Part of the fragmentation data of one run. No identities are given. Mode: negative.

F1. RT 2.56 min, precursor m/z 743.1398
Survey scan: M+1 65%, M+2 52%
54.0037:7 79.9666:8 89.0413:69 140.8817:8 491.0014:100 563.0431:15 565.0198:14 653.0919:28

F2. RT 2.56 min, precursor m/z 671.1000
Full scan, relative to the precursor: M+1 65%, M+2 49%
490.9998:100

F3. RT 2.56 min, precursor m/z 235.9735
59.0124:100 92.1574:4 191.9833:4

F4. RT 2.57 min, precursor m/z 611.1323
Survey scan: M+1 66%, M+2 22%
50.9072:14 89.0413:28 106.9442:17 166.2025:18 229.0260:18 282.9977:19 340.9831:82 415.0048:24 484.8503:22 521.0847:100

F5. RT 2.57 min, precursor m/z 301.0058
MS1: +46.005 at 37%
210.9554:61 239.7553:16 239.9034:14 266.9666:16 282.9958:100 284.9976:66 298.2451:18 301.0066:62

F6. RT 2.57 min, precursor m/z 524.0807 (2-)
59.0124:61 61.9869:100 89.0413:71 92.1582:22 93.4173:12 104.3887:12 274.6774:12 342.9822:15 343.9807:24 372.0662:16 373.0632:36 374.0657:81 434.0253:20 448.0805:15 449.2209:13 473.2771:12 508.0577:16 524.0795:42

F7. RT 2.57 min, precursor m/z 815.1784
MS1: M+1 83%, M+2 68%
73.0414:21 89.0414:100 491.0006:73 612.8835:34

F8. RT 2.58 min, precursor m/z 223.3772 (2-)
74.9893:100 92.9999:39 149.0083:59 206.9964:44 241.0384:22

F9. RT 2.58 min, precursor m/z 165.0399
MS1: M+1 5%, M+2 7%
74.9893:8 91.0206:5 92.9999:5 149.0085:100 165.0399:16

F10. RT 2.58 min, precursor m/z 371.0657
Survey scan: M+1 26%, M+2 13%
89.0414:100 149.0086:17 223.0278:37 264.9841:5 281.0161:22 339.0033:13 371.0662:20

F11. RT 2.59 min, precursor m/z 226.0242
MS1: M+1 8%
58.9107:1 74.9893:3 75.9888:1 76.9860:2 92.9998:2 93.9990:1 94.9967:2 125.1034:1 150.0079:1 151.0051:1 209.9751:2 209.9940:3 226.0258:100

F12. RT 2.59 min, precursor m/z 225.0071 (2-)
74.9893:100 76.9861:57 93.0000:82 94.9965:43 141.1199:16 149.0083:73 151.0047:73 208.9751:67 208.9937:83 243.0357:55

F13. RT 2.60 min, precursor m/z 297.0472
74.9894:3 149.0085:67 223.0286:3 264.9848:47 281.0159:28 282.9941:6 297.0473:100

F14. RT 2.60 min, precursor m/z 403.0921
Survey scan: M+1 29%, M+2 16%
89.0415:12 131.0731:4 165.0035:5 222.9920:5 264.9844:36 281.0162:12 282.9958:10 297.0118:10 299.0269:18 313.0427:100 387.0612:13

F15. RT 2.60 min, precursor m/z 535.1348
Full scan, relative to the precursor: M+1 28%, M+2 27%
89.0415:100 96.0876:13 214.9336:14 282.9928:13 339.0037:16 355.0347:30 445.0826:94

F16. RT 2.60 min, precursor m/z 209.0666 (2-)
93.0001:4 149.0085:100 167.0190:6

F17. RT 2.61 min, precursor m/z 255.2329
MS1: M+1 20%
115.9037:1 255.2330:100

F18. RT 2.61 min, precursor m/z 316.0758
74.9893:10 76.9861:4 91.0207:100 92.0195:30 92.0250:7 92.9999:19 93.0174:37 93.0240:5 94.0209:5 94.9970:5

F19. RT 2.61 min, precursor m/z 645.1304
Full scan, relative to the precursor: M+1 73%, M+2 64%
50.3289:53 71.1081:73 72.6287:68 110.2964:85 122.4911:78 156.5349:74 167.1108:70 188.6793:81 191.5434:76 230.2074:79 235.0599:100

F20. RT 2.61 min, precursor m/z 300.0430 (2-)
52.4706:11 55.2855:9 67.2334:10 86.4596:11 91.4914:12 101.8045:11 105.5481:12 110.9176:10 124.6531:13 131.4968:12 149.0088:12 150.0087:25 151.0055:19 229.3472:12 267.9843:27 283.9944:100 302.0044:28 302.0284:11

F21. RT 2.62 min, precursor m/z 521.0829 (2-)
59.0124:49 89.0414:74 281.0161:22 282.9953:18 299.0266:21 339.0040:11 340.9827:35 355.0340:5 371.0661:100 415.0013:6 431.0330:13 445.0837:10 461.1148:14 521.0840:19

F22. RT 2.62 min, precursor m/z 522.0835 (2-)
59.0124:65 89.0414:89 281.0158:9 282.0166:18 282.9950:11 283.9959:15 299.0267:16 300.0285:19 340.0057:11 340.9831:18 341.9834:29 371.0662:33 372.0669:100 416.0009:10 432.0334:19 446.0844:9 462.1183:13 522.0837:39

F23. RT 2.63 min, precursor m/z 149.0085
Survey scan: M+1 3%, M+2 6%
59.9658:1 74.9893:7 92.9999:6 149.0085:100

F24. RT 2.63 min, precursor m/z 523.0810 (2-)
59.0125:68 89.0414:85 91.0382:12 283.0179:9 301.0275:15 340.9854:10 341.9827:12 342.9668:31 371.0650:22 372.0675:20 373.0640:100 400.9679:10 416.9971:10 433.0312:34 447.0821:16 451.0235:17 463.1151:28 523.0834:37

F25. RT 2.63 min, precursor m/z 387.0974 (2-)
74.9894:12 89.0415:18 92.9999:13 100.1168:5 147.9239:4 149.0086:99 165.0399:100 241.3298:4 264.9857:15 297.0473:58 299.0262:12 310.0314:5

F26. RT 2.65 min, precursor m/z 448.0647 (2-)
51.1185:6 52.4163:6 52.5960:7 64.9950:7 65.6299:7 81.4466:9 84.7449:7 89.0415:34 138.4718:8 151.0370:7 154.1420:7 176.9207:7 209.9760:12 223.0284:25 224.0293:18 225.0074:100 226.0076:72 358.0166:33

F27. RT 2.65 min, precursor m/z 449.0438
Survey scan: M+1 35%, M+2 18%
89.0414:12 223.0296:4 225.0070:17 227.0053:16 266.9627:6 268.9431:95 282.9954:6 299.0250:5 340.9822:19 342.9621:100 358.9926:69 360.9718:7 377.0038:32 416.9784:6 431.0356:5 433.0125:12 449.0433:97

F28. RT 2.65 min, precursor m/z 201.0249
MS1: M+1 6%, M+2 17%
59.0124:100 157.0344:5 159.0140:5 201.0250:14

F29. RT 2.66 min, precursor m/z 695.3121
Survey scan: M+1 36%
54.9095:15 59.0123:100 125.9796:16 339.6848:17 408.4548:21 427.4261:17 461.1920:16 695.3065:31

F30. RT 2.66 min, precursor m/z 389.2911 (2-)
59.0124:15 149.0083:5 208.9759:32 266.9636:10 282.9952:66 299.0264:100 301.0056:9 373.0442:5

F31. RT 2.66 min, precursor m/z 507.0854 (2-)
59.0123:31 89.0413:57 109.9167:7 120.9220:6 208.9768:7 225.0073:76 229.2431:6 281.0150:14 282.9963:11 299.0238:7 357.0149:6 367.2957:7 371.0657:100 416.9821:12 420.2695:7 424.2796:8 445.0863:10 461.1185:14

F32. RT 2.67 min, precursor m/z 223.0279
74.9893:6 93.0000:2 149.0087:4 206.9958:3 223.0281:100

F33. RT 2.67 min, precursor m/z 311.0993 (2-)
56.9131:7 61.6164:6 67.0585:7 77.2330:7 89.0413:74 108.1255:7 149.0085:12 208.9942:8 221.0494:24 223.0279:17 253.9079:9 259.8545:7 279.0366:19 311.0996:100 320.3748:9

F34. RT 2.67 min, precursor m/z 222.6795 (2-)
74.9893:100 93.0000:38 149.0085:72 206.9966:46 241.0391:23

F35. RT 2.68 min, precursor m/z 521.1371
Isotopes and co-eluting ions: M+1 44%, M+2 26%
59.0124:37 89.0414:69 281.0159:23 282.9954:18 299.0273:19 339.0031:10 340.9829:36 355.0359:8 371.0659:100 398.9690:5 415.0012:7 431.0334:18 445.0847:11 461.1188:13

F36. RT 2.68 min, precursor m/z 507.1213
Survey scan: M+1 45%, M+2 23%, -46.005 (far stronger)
59.0124:19 89.0414:51 119.9847:4 225.0072:35 281.0164:22 282.9951:10 299.0280:7 339.0045:13 355.0362:7 356.8751:5 371.0660:100 416.9818:8 445.0857:8 461.1179:16

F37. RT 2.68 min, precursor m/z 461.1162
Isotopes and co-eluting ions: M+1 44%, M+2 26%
89.0414:79 281.0159:25 282.9942:6 339.0032:15 355.0353:6 371.0661:100 445.0859:7

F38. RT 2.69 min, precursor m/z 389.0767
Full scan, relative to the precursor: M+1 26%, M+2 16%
59.0124:15 208.9758:34 266.9636:9 282.9951:66 299.0264:100 301.0055:9

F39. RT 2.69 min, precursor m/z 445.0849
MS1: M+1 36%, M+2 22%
89.0414:100 282.9952:11 339.0033:7 355.0352:40 357.0157:6 445.0850:39

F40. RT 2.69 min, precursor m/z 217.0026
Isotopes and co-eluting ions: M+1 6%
59.0124:100 174.9917:47 217.0029:19

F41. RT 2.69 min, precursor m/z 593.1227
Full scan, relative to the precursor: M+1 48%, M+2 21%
51.8945:10 89.0414:100 116.9531:13 238.0421:18 277.3355:15 287.9362:15 295.0193:14 322.0551:14 340.9842:20 593.1268:48

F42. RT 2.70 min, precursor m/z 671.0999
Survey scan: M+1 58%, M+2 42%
490.9999:100

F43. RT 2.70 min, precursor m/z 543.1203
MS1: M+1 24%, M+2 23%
89.0415:67 153.9899:15 260.2294:15 371.0668:100 461.1183:25

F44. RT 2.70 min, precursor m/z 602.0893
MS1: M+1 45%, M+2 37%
61.9869:100 66.0191:6 257.9583:5 322.6516:5 419.9647:7 421.9600:13

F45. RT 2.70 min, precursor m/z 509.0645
59.0124:17 89.0415:37 153.8605:12 204.2203:11 222.0932:11 225.8672:13 268.9437:31 342.9633:46 358.9950:40 372.0687:13 373.0654:49 418.9610:98 447.0870:15 449.0434:100

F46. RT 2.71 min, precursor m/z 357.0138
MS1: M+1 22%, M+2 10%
74.0091:9 80.0004:9 149.0083:20 264.9856:13 297.0479:42 299.0260:19 357.0139:100

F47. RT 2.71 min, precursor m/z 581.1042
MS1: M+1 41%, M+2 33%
71.0682:7 73.1000:7 89.0412:39 91.0518:8 223.0283:12 282.9954:14 297.8856:8 299.0288:12 340.9825:78 342.9614:10 369.6647:8 398.9676:22 415.0007:14 431.0323:38 491.0003:25 521.0829:100

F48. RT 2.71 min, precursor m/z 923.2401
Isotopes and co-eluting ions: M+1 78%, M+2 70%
89.0415:41 281.0160:18 282.9959:9 299.0268:11 339.0034:9 355.0346:5 371.0661:100 445.0862:14 461.1165:40

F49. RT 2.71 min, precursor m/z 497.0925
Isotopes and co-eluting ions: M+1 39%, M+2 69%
90.0402:69 138.1038:74 221.9244:100 364.0297:90 405.7205:71

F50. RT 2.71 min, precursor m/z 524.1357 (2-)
59.0124:14 61.9869:31 89.0415:100 91.0386:14 285.9944:13 340.9839:21 341.9838:48 342.9818:75 343.9831:91 374.0645:30 401.9687:23 416.9997:16 417.9982:36 432.0315:11 433.0288:23 434.0312:72 452.0302:14 508.0494:13

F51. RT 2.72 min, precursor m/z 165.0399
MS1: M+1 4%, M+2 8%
74.9893:6 91.0207:5 92.9999:6 149.0085:100 165.0399:16

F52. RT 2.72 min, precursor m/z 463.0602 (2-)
89.0414:91 90.0402:7 91.0383:14 281.0156:12 282.0168:6 283.0144:19 284.9937:5 341.0015:15 357.0351:6 371.0660:15 372.0669:14 373.0641:100 447.0845:12

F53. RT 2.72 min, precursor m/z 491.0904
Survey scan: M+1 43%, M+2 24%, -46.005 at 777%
64.0012:13 75.9677:13 268.9434:74 340.9796:21 342.9634:73 358.9938:68 361.7796:16 377.0024:22 413.9840:18 449.0425:100 491.0910:32

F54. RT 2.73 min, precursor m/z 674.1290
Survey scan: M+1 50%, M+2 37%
61.9869:100 153.0912:4 320.8727:4 328.7333:4 384.8232:4 427.8713:4 434.8111:4 492.0027:6 492.9980:12 493.9956:14

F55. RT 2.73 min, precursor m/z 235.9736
59.0124:100 191.9828:7

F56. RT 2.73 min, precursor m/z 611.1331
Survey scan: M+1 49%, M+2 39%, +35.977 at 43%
89.0414:31 245.2900:4 282.9953:11 340.9831:80 342.9630:8 398.9707:15 415.0027:19 431.0336:38 449.0420:8 505.0536:6 521.0828:100

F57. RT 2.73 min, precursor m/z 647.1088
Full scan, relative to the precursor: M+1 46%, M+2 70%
53.9924:12 89.0412:18 201.0907:15 340.9836:33 352.0597:16 415.0058:18 419.4785:17 431.0304:30 457.0955:18 487.2201:15 521.0833:100

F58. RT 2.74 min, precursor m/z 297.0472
74.9894:3 149.0085:63 223.0276:4 264.9848:41 281.0160:21 282.9961:5 297.0473:100

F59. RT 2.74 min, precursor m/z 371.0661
89.0414:100 149.0087:14 223.0281:41 281.0160:13 339.0043:8 371.0668:13

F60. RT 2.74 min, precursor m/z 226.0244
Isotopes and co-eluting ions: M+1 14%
70.9706:1 74.9892:2 75.9887:1 76.9863:1 80.9161:1 92.9998:2 94.9965:1 150.0083:1 151.0046:1 152.0078:1 209.9944:3 226.0259:100

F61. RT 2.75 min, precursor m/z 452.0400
270.9402:82 272.2976:59 345.9599:85 361.9895:58 436.2490:40 452.0445:100

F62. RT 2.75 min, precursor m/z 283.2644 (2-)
223.0280:100 283.2643:7

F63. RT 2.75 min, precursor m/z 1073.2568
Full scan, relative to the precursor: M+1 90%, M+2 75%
89.0412:9 99.9018:10 102.0351:10 219.8373:11 340.9824:42 374.4262:11 431.0294:19 521.0836:100

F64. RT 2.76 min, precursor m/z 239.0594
91.0207:12 223.0280:100

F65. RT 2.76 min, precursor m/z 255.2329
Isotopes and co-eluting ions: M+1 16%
237.2222:1 255.2329:100

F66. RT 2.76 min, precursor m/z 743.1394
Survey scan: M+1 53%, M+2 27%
59.9068:15 89.0414:31 119.0302:17 141.9114:16 279.7554:17 490.9981:100

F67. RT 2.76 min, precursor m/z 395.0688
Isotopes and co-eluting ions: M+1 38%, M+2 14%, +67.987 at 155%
50.4956:7 59.8098:8 63.6385:8 63.9848:8 67.5328:9 68.1422:8 205.0207:41 247.0312:100 263.5335:11

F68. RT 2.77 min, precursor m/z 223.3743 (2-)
59.9657:8 74.9893:100 93.0001:43 149.0084:69 206.9965:32 241.0391:22

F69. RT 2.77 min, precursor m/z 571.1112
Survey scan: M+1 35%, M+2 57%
52.1154:83 55.0091:88 55.5504:78 60.0561:99 65.5472:85 145.2769:100

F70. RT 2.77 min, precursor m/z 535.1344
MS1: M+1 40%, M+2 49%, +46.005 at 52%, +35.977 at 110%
89.0415:100 165.9940:14 185.1270:15 192.0580:14 355.0345:42 445.0848:97

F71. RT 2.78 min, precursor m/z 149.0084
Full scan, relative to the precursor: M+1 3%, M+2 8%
59.9789:1 74.9893:6 93.0000:6 149.0085:100

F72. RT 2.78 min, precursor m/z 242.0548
91.0207:5 224.0288:11 225.0247:8 226.0257:100

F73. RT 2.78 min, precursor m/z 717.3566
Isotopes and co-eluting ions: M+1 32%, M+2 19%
51.9348:29 53.0647:22 89.0415:60 103.8898:27 222.0959:34 234.0874:29 255.2339:40 281.0157:59 371.0652:100 461.1159:40 563.0378:43

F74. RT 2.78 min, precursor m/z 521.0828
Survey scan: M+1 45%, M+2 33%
59.0124:36 89.0414:84 266.9639:6 281.0147:14 282.9955:23 299.0259:16 339.0030:9 340.9828:100 342.9625:9 371.0662:70 398.9686:16 415.0014:26 431.0330:54 445.0861:4 461.1185:10 505.0533:9 521.0829:62

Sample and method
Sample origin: Homo sapiens
Mass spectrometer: Thermo Scientific Q Exactive Orbitrap
Study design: Phase I dose-escalation trial of intracerebroventricular transplantation of allogeneic neural stem cells in patients with secondary progressive multiple sclerosis. CSF was profiled by metabolomics and lipidomics at run-in and at follow-up times after transplantation to see time and dose responses.
Clinical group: secondary progressive multiple sclerosis
Method: lipidomics negative mode
Material: cerebrospinal fluid
Time: run-in start (before transplantation)
Treatment: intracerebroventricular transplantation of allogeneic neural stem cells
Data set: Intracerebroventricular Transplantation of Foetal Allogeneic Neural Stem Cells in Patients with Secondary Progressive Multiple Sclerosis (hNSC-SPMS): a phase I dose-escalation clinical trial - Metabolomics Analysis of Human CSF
